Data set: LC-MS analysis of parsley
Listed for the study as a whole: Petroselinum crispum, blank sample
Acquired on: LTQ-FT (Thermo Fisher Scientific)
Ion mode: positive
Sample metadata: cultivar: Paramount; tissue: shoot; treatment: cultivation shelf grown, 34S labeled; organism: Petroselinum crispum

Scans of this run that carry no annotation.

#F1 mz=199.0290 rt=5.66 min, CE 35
66.959:4 69.028:12 70.993:4 72.056:5 78.969:5 80.973:11 83.066:20 84.046:3 86.010:3 92.981:12 95.092:9 96.954:20 100.099:5 106.952:13 109.001:2 111.077:16 113.969:7 121.104:13 125.096:4 128.108:4 135.081:3 139.118:4 142.043:2 152.926:3 156.204:4 157.910:100 163.180:3 171.130:3 180.161:5 181.003:10

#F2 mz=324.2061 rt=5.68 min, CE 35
212.133:4 268.203:100

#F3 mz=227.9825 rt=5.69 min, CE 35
186.957:100 210.152:2

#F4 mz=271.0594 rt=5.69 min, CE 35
90.947:3 119.063:9 121.028:5 123.137:2 144.995:9 147.146:10 152.958:100 154.128:4 155.147:3 159.114:10 165.178:5 172.893:3 174.989:5 177.069:2 179.034:4 182.985:7 186.973:5 195.083:5 197.251:4 198.990:4 203.044:40 210.117:4 211.227:15 215.179:9 223.081:2 225.107:37 227.058:6 229.123:54 230.102:64 242.229:3 243.116:45 244.946:2 246.972:4 247.942:2 253.126:75

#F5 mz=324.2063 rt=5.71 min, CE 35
212.106:3 268.153:100

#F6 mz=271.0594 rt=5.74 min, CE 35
102.025:7 118.964:4 125.139:3 139.024:4 145.100:6 146.973:15 153.031:81 154.050:5 157.183:5 171.059:8 173.031:6 175.112:4 177.192:8 181.108:5 187.087:6 189.226:5 195.038:4 197.202:15 201.128:4 202.991:50 211.176:12 212.160:8 213.144:3 214.156:3 215.096:14 225.157:42 227.092:10 228.183:5 229.053:46 230.044:32 241.306:5 243.139:28 243.901:4 247.800:7 253.081:100 256.159:8

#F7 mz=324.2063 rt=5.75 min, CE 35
212.061:3 268.127:100

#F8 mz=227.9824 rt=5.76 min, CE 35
186.930:100 204.805:2

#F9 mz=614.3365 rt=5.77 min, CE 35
300.308:86 356.382:61 374.007:23 423.509:23 505.081:50 521.189:29 521.802:42 533.828:21 534.895:64 552.886:52 553.638:100 554.686:14 561.584:73 567.724:83 578.593:21 585.708:66 593.367:37 595.578:50 596.539:62 597.259:78 599.446:50 600.299:56 602.038:45 605.479:48 607.835:62

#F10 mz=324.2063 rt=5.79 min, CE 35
212.083:3 268.166:100

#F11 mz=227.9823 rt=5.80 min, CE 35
186.858:100 210.074:3

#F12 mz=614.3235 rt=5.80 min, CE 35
265.158:38 327.274:39 423.469:44 449.450:16 467.003:88 470.018:26 512.838:38 529.817:27 534.466:38 553.512:100 554.529:19 567.904:69 570.810:94 572.641:29 592.257:36 594.349:56 595.941:18 597.240:51

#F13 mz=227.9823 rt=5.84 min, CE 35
186.938:100 210.046:3

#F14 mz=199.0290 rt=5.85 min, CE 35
67.040:4 69.074:11 71.085:3 72.041:4 79.045:4 81.004:10 81.996:2 82.978:21 83.950:2 86.070:5 93.047:10 95.070:12 97.062:20 100.039:9 107.057:14 109.051:4 111.145:12 114.021:8 120.994:10 122.996:2 125.157:4 128.134:6 135.086:3 139.144:2 156.176:3 157.902:100 181.109:9

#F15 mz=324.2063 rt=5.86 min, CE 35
212.118:3 268.137:100

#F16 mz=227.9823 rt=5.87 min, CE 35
186.951:100

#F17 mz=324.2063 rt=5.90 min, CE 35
212.173:3 268.153:100

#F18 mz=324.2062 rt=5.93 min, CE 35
212.052:3 268.131:100

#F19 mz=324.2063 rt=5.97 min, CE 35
212.077:3 268.159:100

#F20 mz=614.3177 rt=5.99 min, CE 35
303.241:6 323.277:31 350.921:33 470.980:9 520.787:20 534.169:22 552.750:20 553.351:29 559.000:25 578.037:20 590.513:29 593.227:80 595.277:28 596.116:50 598.685:87 602.642:100

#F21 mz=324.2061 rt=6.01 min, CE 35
212.132:3 268.162:100

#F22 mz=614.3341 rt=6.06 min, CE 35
221.068:30 283.302:15 285.994:26 308.299:9 315.172:28 351.104:7 398.193:28 463.251:37 470.039:32 501.077:32 537.332:20 550.350:44 553.402:41 554.545:26 555.853:13 566.389:21 567.897:63 570.399:19 576.820:8 578.334:21 584.823:38 585.643:12 590.271:42 595.398:35 596.395:27 597.469:26 601.582:15 605.782:100 608.751:16

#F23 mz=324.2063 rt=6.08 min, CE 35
212.108:3 268.164:100

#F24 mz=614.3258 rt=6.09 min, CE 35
274.764:8 489.038:30 523.822:13 548.112:17 553.425:100 567.996:10 568.666:22 569.828:27 572.904:43 575.723:55 590.575:21 592.766:40 593.705:75 595.833:19 596.440:84 597.293:100

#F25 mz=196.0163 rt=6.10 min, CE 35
137.983:59 139.036:8 151.040:4 151.974:7 154.957:100 163.066:2 172.982:3 178.030:10

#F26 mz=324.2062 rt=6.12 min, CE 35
212.042:3 268.154:100

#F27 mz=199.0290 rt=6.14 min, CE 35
66.952:4 69.040:10 71.013:3 71.974:4 78.976:5 80.982:9 83.023:18 83.979:2 85.060:3 86.015:2 92.993:8 95.055:11 95.999:2 96.977:21 100.001:8 107.069:17 108.993:3 111.085:18 121.072:11 125.060:7 128.022:4 134.985:4 142.012:4 157.908:100 163.198:4 171.120:2 180.095:4 181.035:13

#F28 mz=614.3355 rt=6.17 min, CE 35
180.187:21 292.095:17 397.287:16 469.258:57 492.084:25 501.773:13 536.963:28 540.847:15 551.008:43 553.105:83 553.832:37 555.868:24 568.034:74 571.008:13 572.991:52 578.807:62 586.685:63 596.166:100 597.227:19 601.102:63 605.107:17

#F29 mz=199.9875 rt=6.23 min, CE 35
158.875:100

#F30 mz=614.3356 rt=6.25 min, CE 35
294.293:4 307.005:17 308.973:13 389.969:5 438.716:7 464.993:13 485.536:10 491.518:22 514.870:5 529.133:8 552.320:35 553.392:41 554.505:32 557.513:7 567.837:4 569.349:7 587.814:14 590.994:4 595.819:100 596.517:40 601.826:30 610.958:35

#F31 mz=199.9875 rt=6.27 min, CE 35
158.956:100

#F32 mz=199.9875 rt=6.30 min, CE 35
158.858:100

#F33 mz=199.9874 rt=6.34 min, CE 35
158.915:100

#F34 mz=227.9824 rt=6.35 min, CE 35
186.887:100

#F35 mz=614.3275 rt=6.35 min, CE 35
268.779:11 272.731:10 329.129:7 336.201:4 343.936:11 532.483:28 534.043:12 551.733:9 552.548:7 566.433:33 568.236:15 572.554:22 573.590:10 576.130:34 584.112:15 595.709:24 596.967:100

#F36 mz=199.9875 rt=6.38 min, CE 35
158.867:100

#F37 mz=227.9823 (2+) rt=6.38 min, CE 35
186.925:100 210.166:3

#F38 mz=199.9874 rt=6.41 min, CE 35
158.896:100

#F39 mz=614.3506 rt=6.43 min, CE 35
287.355:9 347.175:44 466.814:28 515.113:28 516.090:9 525.172:29 527.850:34 552.682:9 553.377:22 554.803:15 568.793:31 572.468:10 585.493:16 590.167:15 591.101:72 593.094:20 595.861:100 597.201:12 605.198:58

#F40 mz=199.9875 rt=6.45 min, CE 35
158.874:100
